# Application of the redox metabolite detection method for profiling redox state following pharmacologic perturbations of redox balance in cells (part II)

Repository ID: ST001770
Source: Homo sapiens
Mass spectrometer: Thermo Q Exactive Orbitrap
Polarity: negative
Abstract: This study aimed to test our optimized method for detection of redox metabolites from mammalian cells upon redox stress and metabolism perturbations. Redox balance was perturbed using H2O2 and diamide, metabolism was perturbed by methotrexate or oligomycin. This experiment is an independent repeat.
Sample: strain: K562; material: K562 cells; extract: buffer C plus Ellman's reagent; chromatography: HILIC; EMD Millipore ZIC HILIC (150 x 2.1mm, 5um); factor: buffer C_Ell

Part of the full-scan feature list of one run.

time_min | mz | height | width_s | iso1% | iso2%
18.91 | 145.984 | 1.1e6 | 30 | - | -
18.91 | 771.748 | 9.8e5 | 21 | - | -
18.91 | 877.712 | 6.4e5 | 21 | - | -
18.91 | 277.925 | 4.7e5 | 17 | - | -
18.91 | 270.942 | 4.7e5 | 16 | - | -
18.91 | 480.853 | 4.1e5 | 19 | - | -
18.91 | 560.317 | 3.6e5 | 7 | 90 | -
18.91 | 633.297 | 2.9e5 | 20 | - | -
18.91 | 310.935 | 2.5e5 | 21 | - | -
18.91 | 100.002 | 2.2e5 | 13 | - | -
18.91 | 296.919 | 1.9e5 | 13 | - | -
18.91 | 482.871 | 1.2e5 | 6 | - | -
18.93 | 686.281 | 2.5e5 | 19 | 95 | -
18.93 | 683.778 | 8.9e4 | 27 | - | -
18.93 | 648.120 | 7.0e4 | 9 | - | -
18.95 | 401.370 | 1.0e6 | 20 | 9 | -
18.95 | 94.981 | 9.7e5 | 36 | - | -
18.95 | 368.384 | 9.3e5 | 16 | 73 | -
18.95 | 897.708 | 9.2e5 | 15 | - | -
18.95 | 484.851 | 8.8e5 | 20 | - | -
18.95 | 246.942 | 8.8e5 | 22 | - | -
18.95 | 844.728 | 7.8e5 | 19 | - | -
18.95 | 970.687 | 7.5e5 | 19 | - | -
18.95 | 908.711 | 7.3e5 | 21 | - | -
18.95 | 652.792 | 7.1e5 | 20 | - | -
18.95 | 864.724 | 6.0e5 | 15 | - | -
18.95 | 204.971 | 5.6e5 | 17 | - | -
18.95 | 758.759 | 4.5e5 | 19 | - | -
18.95 | 580.314 | 3.9e5 | 9 | 48 | -
18.95 | 202.953 | 3.4e5 | 28 | - | -
18.95 | 256.927 | 3.4e5 | 20 | - | -
18.95 | 376.908 | 3.1e5 | 19 | - | -
18.95 | 548.829 | 3.0e5 | 14 | - | -
18.95 | 343.897 | 2.4e5 | 9 | - | -
18.95 | 91.639 | 2.3e5 | 21 | - | -
18.95 | 237.932 | 1.9e5 | 11 | - | -
18.95 | 222.915 | 1.9e5 | 9 | - | -
18.95 | 389.878 | 1.7e5 | 9 | - | -
18.95 | 436.845 | 1.3e5 | 17 | - | -
18.95 | 235.121 | 1.2e5 | 6 | - | -
18.95 | 588.837 | 9.7e4 | 6 | - | -
18.96 | 683.444 | 3.1e5 | 17 | - | -
18.96 | 692.786 | 6.7e4 | 19 | - | -
18.98 | 80.012 | 9.2e5 | 19 | - | -
18.98 | 453.851 | 8.3e5 | 13 | - | -
18.98 | 950.692 | 4.5e5 | 13 | - | -
18.98 | 82.975 | 4.5e5 | 13 | - | -
18.98 | 526.828 | 4.4e5 | 17 | 37 | -
18.98 | 666.283 | 3.8e5 | 16 | - | -
18.98 | 719.266 | 3.8e5 | 9 | - | -
18.98 | 80.965 | 3.2e5 | 52 | - | -
18.98 | 613.301 | 3.0e5 | 16 | - | -
18.98 | 102.990 | 2.8e5 | 32 | - | -
18.98 | 270.929 | 1.6e5 | 6 | - | -
18.98 | 227.202 | 1.6e5 | 4 | - | -
18.98 | 438.866 | 1.2e5 | 11 | - | -
18.98 | 229.025 | 9.3e4 | 11 | - | -
18.98 | 378.887 | 8.9e4 | 11 | - | -
19.00 | 547.828 | 4.0e5 | 18 | - | -
19.02 | 188.931 | 4.7e5 | 13 | - | -
19.02 | 188.932 | 4.5e5 | 11 | - | -
19.02 | 228.920 | 4.1e5 | 10 | - | -
19.02 | 228.947 | 1.7e5 | 6 | - | -
19.02 | 335.398 | 1.7e5 | 10 | - | -
19.02 | 654.791 | 1.2e5 | 15 | - | -
19.02 | 661.451 | 1.0e5 | 15 | - | -
19.05 | 228.942 | 4.8e5 | 10 | - | -
19.05 | 171.961 | 3.3e5 | 28 | - | -
19.05 | 101.989 | 3.1e5 | 19 | - | -
19.05 | 294.921 | 2.9e5 | 6 | - | -
19.05 | 208.954 | 2.8e5 | 13 | - | -
19.05 | 334.876 | 2.3e5 | 6 | - | -
19.05 | 306.922 | 1.6e5 | 18 | - | -
19.05 | 440.829 | 1.3e5 | 17 | - | -
19.05 | 303.909 | 1.2e5 | 13 | - | -
19.05 | 590.816 | 1.1e5 | 6 | - | -
19.05 | 294.918 | 1.1e5 | 9 | - | -
19.05 | 328.880 | 1.0e5 | 17 | - | -
19.09 | 141.982 | 1.8e5 | 11 | - | -
19.09 | 224.916 | 1.2e5 | 17 | - | -
19.09 | 228.917 | 1.0e5 | 9 | - | -
19.09 | 235.170 | 9.4e4 | 6 | - | -
19.09 | 402.884 | 8.9e4 | 15 | - | -
19.09 | 261.150 | 6.9e4 | 4 | - | -
19.12 | 117.019 | 2.1e5 | 22 | - | -
19.12 | 262.908 | 1.0e5 | 11 | - | -
19.12 | 291.896 | 1.0e5 | 6 | - | -
19.12 | 286.891 | 6.9e4 | 6 | - | -
19.16 | 222.915 | 2.0e5 | 14 | - | -
19.16 | 200.957 | 1.8e5 | 26 | - | -
19.16 | 172.958 | 8.4e4 | 15 | - | -
19.16 | 344.878 | 7.3e4 | 13 | - | -
19.16 | 264.908 | 6.8e4 | 10 | - | -
19.16 | 288.887 | 6.2e4 | 6 | - | -
19.19 | 266.929 | 1.6e5 | 27 | - | -
19.19 | 454.353 | 5.7e4 | 6 | - | -
19.23 | 171.103 | 7.3e4 | 28 | - | -
19.23 | 772.249 | 7.0e4 | 9 | - | -
19.23 | 873.717 | 6.8e4 | 9 | - | -
19.27 | 91.022 | 8.2e5 | 106 | - | -
19.27 | 156.943 | 1.7e5 | 24 | - | -
19.27 | 950.693 | 1.6e5 | 11 | - | -
19.27 | 789.410 | 1.4e5 | 9 | - | -
19.27 | 802.740 | 1.2e5 | 9 | - | -
19.27 | 732.096 | 1.0e5 | 9 | - | -
19.27 | 291.895 | 7.9e4 | 6 | - | -
19.27 | 161.046 | 5.9e4 | 26 | - | -
19.30 | 130.051 | 5.9e4 | 28 | - | -
19.34 | 76.970 | 8.9e4 | 41 | - | -
19.34 | 746.747 | 8.8e4 | 9 | - | -
19.34 | 683.272 | 8.6e4 | 29 | 22 | -
19.38 | 408.856 | 3.8e5 | 6 | 8 | -
19.38 | 375.870 | 1.7e5 | 8 | - | -
19.38 | 620.786 | 1.5e5 | 5 | - | -
19.38 | 640.783 | 1.5e5 | 5 | 30 | -
19.38 | 673.770 | 1.4e5 | 5 | - | -
19.38 | 693.766 | 1.2e5 | 7 | 41 | -
19.38 | 587.799 | 1.1e5 | 5 | 26 | -
19.38 | 567.803 | 1.1e5 | 5 | - | -
19.38 | 151.040 | 8.1e4 | 28 | - | -
19.38 | 409.357 | 5.7e4 | 4 | 51 | -
19.40 | 355.873 | 2.4e5 | 7 | 9 | -
19.40 | 628.773 | 2.4e5 | 7 | 12 | -
19.40 | 681.757 | 9.9e4 | 6 | - | -
19.40 | 648.770 | 9.6e4 | 7 | 18 | -
19.40 | 595.786 | 6.0e4 | 7 | 54 | -
19.41 | 416.843 | 7.7e5 | 7 | 6 | 4
19.41 | 350.871 | 6.6e5 | 8 | 3 | 6
19.41 | 456.835 | 3.5e5 | 8 | - | -
19.41 | 522.807 | 2.7e5 | 7 | - | -
19.41 | 562.800 | 1.8e5 | 7 | - | -
19.41 | 644.747 | 1.7e5 | 6 | - | -
19.41 | 363.860 | 1.6e5 | 6 | - | -
19.41 | 191.020 | 1.5e5 | 22 | - | -
19.41 | 383.857 | 8.1e4 | 6 | - | -
19.41 | 603.773 | 6.8e4 | 4 | - | -
19.41 | 656.756 | 6.0e4 | 3 | - | -
19.41 | 575.790 | 6.0e4 | 6 | - | -
19.41 | 583.777 | 5.9e4 | 4 | - | -
19.43 | 310.878 | 7.6e5 | 8 | 4 | 8
19.43 | 538.780 | 2.0e5 | 7 | - | -
19.43 | 424.829 | 1.3e5 | 5 | 21 | -
19.43 | 578.775 | 1.0e5 | 6 | - | -
19.43 | 611.761 | 6.2e4 | 4 | - | -
19.45 | 432.817 | 5.2e5 | 5 | 7 | 8
19.45 | 366.845 | 4.6e5 | 7 | - | -
19.45 | 472.809 | 3.0e5 | 5 | - | -
19.45 | 488.783 | 2.0e5 | 7 | - | -
19.45 | 554.756 | 1.6e5 | 6 | - | -
19.45 | 594.748 | 1.3e5 | 6 | - | -
19.45 | 660.721 | 1.2e5 | 4 | - | -
19.45 | 371.847 | 9.3e4 | 3 | - | -
19.45 | 222.924 | 8.0e4 | 11 | - | -
19.45 | 170.997 | 5.6e4 | 17 | - | -
19.45 | 368.842 | 5.6e4 | 7 | - | -
19.47 | 610.724 | 8.7e4 | 5 | - | -
19.47 | 676.697 | 7.1e4 | 6 | - | -
19.47 | 440.804 | 6.4e4 | 4 | 39 | -
19.49 | 326.852 | 6.7e5 | 8 | 3 | 16
19.49 | 382.819 | 4.2e5 | 8 | - | -
19.49 | 448.790 | 3.7e5 | 5 | 8 | 21
19.49 | 464.764 | 3.0e5 | 7 | 10 | 30
19.49 | 178.934 | 1.9e5 | 13 | - | -
19.49 | 570.730 | 1.6e5 | 5 | - | -
19.49 | 504.757 | 1.5e5 | 7 | - | -
19.49 | 692.671 | 1.2e5 | 4 | - | -
19.49 | 304.870 | 6.1e4 | 11 | - | -
19.49 | 626.697 | 6.1e4 | 6 | - | -
19.49 | 588.701 | 5.8e4 | 6 | - | -
19.49 | 548.747 | 5.7e4 | 6 | - | -
19.51 | 586.704 | 1.4e5 | 7 | - | -
19.51 | 520.731 | 1.3e5 | 8 | - | -
19.51 | 384.817 | 8.7e4 | 8 | - | -
19.52 | 342.826 | 7.9e5 | 10 | 5 | 20
19.52 | 139.976 | 4.3e5 | 9 | - | -
19.52 | 156.952 | 3.9e5 | 20 | - | -
19.52 | 480.738 | 3.4e5 | 9 | 5 | 42
19.52 | 602.677 | 1.5e5 | 8 | - | -
19.52 | 400.791 | 1.4e5 | 11 | - | -
19.52 | 138.020 | 1.2e5 | 48 | - | -
19.52 | 580.695 | 1.0e5 | 10 | - | -
19.52 | 184.930 | 9.4e4 | 20 | - | -
19.52 | 604.676 | 6.6e4 | 7 | - | -
19.52 | 564.722 | 5.8e4 | 5 | - | -
19.54 | 398.793 | 4.2e5 | 12 | - | -
19.56 | 182.931 | 1.1e6 | 22 | - | -
19.56 | 200.942 | 3.2e5 | 17 | - | -
19.56 | 618.653 | 1.5e5 | 9 | 18 | 55
19.56 | 536.704 | 1.5e5 | 10 | - | -
19.56 | 322.842 | 8.1e4 | 8 | - | -
19.56 | 277.857 | 8.0e4 | 21 | - | -
19.56 | 220.147 | 7.2e4 | 38 | - | -
19.56 | 538.702 | 7.2e4 | 10 | - | -
19.56 | 135.971 | 6.6e4 | 22 | - | -
19.56 | 740.592 | 6.0e4 | 9 | - | -
19.56 | 674.620 | 5.6e4 | 14 | - | -
19.56 | 224.166 | 5.6e4 | 21 | - | -
19.59 | 278.852 | 5.2e5 | 20 | - | -
19.59 | 116.963 | 1.4e5 | 30 | - | -
19.59 | 362.796 | 6.5e4 | 17 | - | -
